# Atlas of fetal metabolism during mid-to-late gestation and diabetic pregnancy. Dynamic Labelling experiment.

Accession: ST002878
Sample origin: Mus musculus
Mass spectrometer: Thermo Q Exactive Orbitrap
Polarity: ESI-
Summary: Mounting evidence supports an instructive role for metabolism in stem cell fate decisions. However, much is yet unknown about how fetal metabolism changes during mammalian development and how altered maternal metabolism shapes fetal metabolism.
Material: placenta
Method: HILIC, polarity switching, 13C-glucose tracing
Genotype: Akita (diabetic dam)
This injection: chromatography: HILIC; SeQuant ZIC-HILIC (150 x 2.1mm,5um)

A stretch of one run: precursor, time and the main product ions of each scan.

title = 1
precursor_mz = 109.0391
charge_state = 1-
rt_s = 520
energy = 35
#MZ	rel. int.
50.2127	44
83.0122	76
91.1862	100
96.6194	60
98.0715	53
//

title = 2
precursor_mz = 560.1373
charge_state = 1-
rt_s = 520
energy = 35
#MZ	rel. int.
78.9576	7
89.0227	10
96.0073	25
96.9586	10
99.0547	6
101.0225	8
113.0340	94
153.0652	9
163.0598	11
179.0446	27
196.0713	100
197.0554	20
205.0711	10
214.0820	71
225.0063	54
285.0264	9
306.6984	6
318.0426	6
345.0487	26
348.1288	16
366.6943	6
445.1105	12
478.1639	6
//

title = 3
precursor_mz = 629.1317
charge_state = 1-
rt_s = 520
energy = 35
#MZ	rel. int.
78.9575	100
96.9680	59
138.9785	8
150.9779	5
181.0599	3
192.9892	3
210.9998	8
279.0373	6
322.0432	73
//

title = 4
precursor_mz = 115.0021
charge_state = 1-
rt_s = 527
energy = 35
#MZ	rel. int.
64.0090	2
71.0123	100
71.0487	5
111.9823	3
115.0021	11
//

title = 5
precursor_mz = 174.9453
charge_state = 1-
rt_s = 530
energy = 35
#MZ	rel. int.
71.0124	5
78.9575	100
87.0072	31
89.0229	3
99.0071	4
105.0177	3
117.0173	3
158.9236	22
//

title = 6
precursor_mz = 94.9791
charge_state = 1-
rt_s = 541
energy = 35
#MZ	rel. int.
76.9685	100
94.9791	46
//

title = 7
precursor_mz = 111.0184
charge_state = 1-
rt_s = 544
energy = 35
#MZ	rel. int.
52.9184	4
83.0125	10
83.0489	6
111.0184	100
//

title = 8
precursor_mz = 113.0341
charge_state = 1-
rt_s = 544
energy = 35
#MZ	rel. int.
68.9942	100
85.0280	39
94.9790	16
113.0340	39
//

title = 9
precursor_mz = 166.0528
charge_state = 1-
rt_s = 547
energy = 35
#MZ	rel. int.
79.9558	37
80.9636	3
166.0528	100
//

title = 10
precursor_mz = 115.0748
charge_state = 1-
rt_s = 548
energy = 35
#MZ	rel. int.
71.0123	71
71.0487	31
86.8674	5
115.0748	100
//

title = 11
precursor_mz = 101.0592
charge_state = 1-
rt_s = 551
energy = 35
#MZ	rel. int.
56.9943	8
60.9916	4
71.0122	2
101.0592	100
//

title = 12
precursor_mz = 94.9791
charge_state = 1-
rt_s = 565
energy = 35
#MZ	rel. int.
76.9685	100
94.9791	44
//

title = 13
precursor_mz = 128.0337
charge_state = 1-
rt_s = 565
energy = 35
#MZ	rel. int.
59.0104	3
72.9232	3
79.9561	5
125.8531	3
128.0337	100
//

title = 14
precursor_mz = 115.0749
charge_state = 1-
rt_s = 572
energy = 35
#MZ	rel. int.
59.0123	9
71.0122	44
71.0487	17
87.0075	6
95.9665	7
115.0749	100
//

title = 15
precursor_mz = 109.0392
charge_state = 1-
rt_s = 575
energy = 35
#MZ	rel. int.
77.5103	63
83.0124	100
95.6283	70
99.7281	55
//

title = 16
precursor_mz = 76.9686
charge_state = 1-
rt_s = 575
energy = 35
#MZ	rel. int.
59.9657	1
76.9685	100
//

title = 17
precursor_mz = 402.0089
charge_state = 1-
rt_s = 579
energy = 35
#MZ	rel. int.
78.9575	100
96.9682	3
110.0345	14
158.9240	46
272.9555	7
383.9979	6
402.0107	2
//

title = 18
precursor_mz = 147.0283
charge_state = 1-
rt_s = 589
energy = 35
#MZ	rel. int.
59.0125	41
85.0277	61
87.0071	84
89.8619	39
129.0177	47
134.9488	41
147.0274	100
//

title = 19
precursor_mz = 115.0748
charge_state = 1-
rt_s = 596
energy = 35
#MZ	rel. int.
71.0124	33
71.0487	18
87.0073	8
87.0545	6
115.0749	100
//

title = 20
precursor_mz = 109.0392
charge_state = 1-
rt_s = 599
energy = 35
#MZ	rel. int.
61.0730	61
78.9572	73
83.0122	100
101.0557	74
//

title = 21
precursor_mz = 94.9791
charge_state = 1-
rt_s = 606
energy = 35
#MZ	rel. int.
76.9685	100
94.9791	45
//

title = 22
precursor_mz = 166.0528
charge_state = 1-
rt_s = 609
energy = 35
#MZ	rel. int.
79.9558	35
80.9636	4
166.0528	100
//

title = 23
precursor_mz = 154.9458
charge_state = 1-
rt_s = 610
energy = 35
#MZ	rel. int.
76.9687	2
96.9587	1
136.9348	1
154.9458	100
//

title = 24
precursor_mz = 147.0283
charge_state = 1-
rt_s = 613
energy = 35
#MZ	rel. int.
59.0124	37
85.0279	56
87.0073	86
147.0280	100
//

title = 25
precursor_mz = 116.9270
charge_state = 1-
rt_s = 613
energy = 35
#MZ	rel. int.
60.9915	3
72.9683	1
73.0280	5
99.9242	24
116.9269	100
//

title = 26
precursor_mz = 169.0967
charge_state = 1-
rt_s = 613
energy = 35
#MZ	rel. int.
71.0123	9
74.0143	3
75.9690	3
78.9576	4
96.9680	4
110.9494	3
125.0957	8
140.0702	4
165.9839	3
169.0967	100
//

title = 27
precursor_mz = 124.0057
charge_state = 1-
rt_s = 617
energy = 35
#MZ	rel. int.
78.8928	3
79.9557	44
80.9635	3
124.0058	100
//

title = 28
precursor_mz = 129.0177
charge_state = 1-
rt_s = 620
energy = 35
#MZ	rel. int.
58.9924	32
68.9942	29
85.0279	100
129.0175	6
//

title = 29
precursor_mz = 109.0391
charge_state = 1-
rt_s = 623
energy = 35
#MZ	rel. int.
50.1984	25
61.2495	24
67.0173	100
83.0121	39
83.0490	39
//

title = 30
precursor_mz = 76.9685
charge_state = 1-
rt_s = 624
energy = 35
#MZ	rel. int.
59.9658	1
76.9685	100
//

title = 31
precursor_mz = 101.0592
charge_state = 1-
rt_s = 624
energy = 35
#MZ	rel. int.
56.9943	10
60.9916	7
63.9561	1
64.9630	1
80.0102	1
101.0592	100
//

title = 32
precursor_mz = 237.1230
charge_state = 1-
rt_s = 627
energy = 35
#MZ	rel. int.
52.9838	2
58.0620	2
78.9572	5
193.1328	18
217.0366	2
218.9086	5
233.1224	2
237.1231	100
//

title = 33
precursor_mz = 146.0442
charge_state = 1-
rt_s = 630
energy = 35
#MZ	rel. int.
79.0098	32
102.0542	100
146.0434	67
//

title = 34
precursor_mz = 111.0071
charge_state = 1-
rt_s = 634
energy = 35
#MZ	rel. int.
68.9942	100
69.0241	32
85.0280	29
94.9790	19
104.0113	11
//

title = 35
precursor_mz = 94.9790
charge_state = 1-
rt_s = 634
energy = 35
#MZ	rel. int.
76.9685	100
94.9790	45
//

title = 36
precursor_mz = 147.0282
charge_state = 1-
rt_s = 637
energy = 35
#MZ	rel. int.
57.0331	7
59.0122	9
79.9188	7
85.0279	74
87.0071	100
101.0229	14
103.0384	14
129.0177	22
130.9481	7
147.0283	94
//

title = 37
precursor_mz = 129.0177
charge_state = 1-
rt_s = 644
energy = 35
#MZ	rel. int.
58.9924	53
68.9942	47
85.0279	100
129.0178	7
//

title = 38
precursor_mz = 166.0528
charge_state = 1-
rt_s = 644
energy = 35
#MZ	rel. int.
79.9558	35
80.9636	3
166.0528	100
//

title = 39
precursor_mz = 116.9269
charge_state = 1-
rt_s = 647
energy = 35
#MZ	rel. int.
60.9917	1
73.0279	2
99.9242	21
116.9269	100
//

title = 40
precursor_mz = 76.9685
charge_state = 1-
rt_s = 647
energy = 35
#MZ	rel. int.
59.9657	1
76.9685	100
//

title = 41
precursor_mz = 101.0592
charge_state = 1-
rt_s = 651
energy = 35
#MZ	rel. int.
56.9943	8
57.0330	2
60.9916	5
65.0489	1
71.0123	2
101.0592	100
//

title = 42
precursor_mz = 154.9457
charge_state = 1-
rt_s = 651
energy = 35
#MZ	rel. int.
71.0122	2
76.9685	1
92.0773	1
96.9682	1
111.0072	2
136.9353	1
136.9473	1
154.9459	100
//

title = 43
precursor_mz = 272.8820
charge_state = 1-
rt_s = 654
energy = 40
#MZ	rel. int.
116.9269	100
254.8716	2
//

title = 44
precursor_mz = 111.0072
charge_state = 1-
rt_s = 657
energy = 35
#MZ	rel. int.
56.0774	12
58.0807	11
68.9942	100
76.9685	19
94.9790	23
//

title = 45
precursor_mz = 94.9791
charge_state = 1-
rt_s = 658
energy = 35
#MZ	rel. int.
76.9685	100
94.9791	44
//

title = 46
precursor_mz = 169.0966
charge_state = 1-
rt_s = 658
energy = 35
#MZ	rel. int.
71.0122	5
78.9576	27
87.0071	5
96.9681	30
125.0958	10
169.0968	100
//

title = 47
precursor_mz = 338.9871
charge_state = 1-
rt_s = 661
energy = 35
#MZ	rel. int.
78.9575	32
96.9681	100
138.9783	3
150.9783	5
158.9234	7
176.9347	6
241.0108	9
//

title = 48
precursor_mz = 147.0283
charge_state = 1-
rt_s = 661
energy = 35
#MZ	rel. int.
61.9872	23
85.0277	32
87.0070	33
93.9173	23
129.0179	36
147.0278	100
//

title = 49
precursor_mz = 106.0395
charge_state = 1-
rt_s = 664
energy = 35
#MZ	rel. int.
55.8912	1
58.0223	1
64.0177	8
65.0130	14
84.9845	2
106.0394	100
//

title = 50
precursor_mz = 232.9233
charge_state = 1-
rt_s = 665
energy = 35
#MZ	rel. int.
132.9926	2
214.9120	100
232.9234	68
//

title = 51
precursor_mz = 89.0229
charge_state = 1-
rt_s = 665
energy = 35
#MZ	rel. int.
60.8254	4
71.0123	4
71.6181	4
89.0229	100
//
